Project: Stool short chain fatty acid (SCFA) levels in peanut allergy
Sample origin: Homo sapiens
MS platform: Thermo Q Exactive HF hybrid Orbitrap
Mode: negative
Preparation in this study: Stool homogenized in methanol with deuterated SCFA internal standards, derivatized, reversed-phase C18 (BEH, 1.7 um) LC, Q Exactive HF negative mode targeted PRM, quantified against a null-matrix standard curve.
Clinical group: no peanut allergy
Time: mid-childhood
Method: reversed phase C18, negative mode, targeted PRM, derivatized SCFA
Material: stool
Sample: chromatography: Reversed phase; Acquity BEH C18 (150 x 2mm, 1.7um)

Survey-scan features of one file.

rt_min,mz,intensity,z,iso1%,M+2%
8.13,255.951,1.3e4,-,-,-
8.13,321.905,9.9e3,-,-,-
8.13,463.897,7.7e3,-,-,-
8.13,162.893,7.7e3,-,-,-
8.13,209.929,5.2e3,-,-,-
8.14,343.868,1.3e4,-,-,-
8.14,339.885,1.1e4,-,-,-
8.14,222.962,1.1e4,-,-,-
8.14,243.012,6.7e3,-,-,-
8.14,187.941,1.5e4,-,-,-
8.14,200.998,1.2e4,-,-,-
8.14,436.878,1.2e4,-,-,-
8.14,257.919,1.1e4,-,-,-
8.14,405.877,9.7e3,-,-,-
8.14,309.857,9.1e3,-,-,-
8.14,164.046,7.7e3,-,-,-
8.15,174.997,2.6e4,-,-,-
8.15,290.038,2.6e4,-,-,-
8.15,154.990,1.7e4,-,-,-
8.15,235.991,1.5e4,-,-,-
8.15,209.935,1.5e4,-,-,-
8.15,191.929,1.1e4,-,-,-
8.15,204.967,1.1e4,-,-,-
8.15,254.917,2.2e4,-,-,-
8.15,248.919,1.5e4,-,-,-
8.15,224.510,9.3e3,-,-,-
8.16,427.989,2.1e4,-,-,-
8.16,332.027,1.9e4,-,-,-
8.16,263.158,1.6e4,-,-,-
8.16,395.909,1.6e4,-,-,-
8.17,317.004,2.1e4,-,-,-
8.17,343.044,2.0e4,-,-,-
8.17,325.994,2.5e4,-,-,-
8.18,323.085,2.9e4,-,-,-
8.18,282.937,2.0e4,-,-,-
8.19,240.929,2.9e4,-,-,-
8.19,246.937,2.7e4,-,-,-
8.19,395.021,2.5e4,-,-,-
8.19,260.078,2.3e4,-,-,-
8.19,294.954,1.7e4,-,-,-
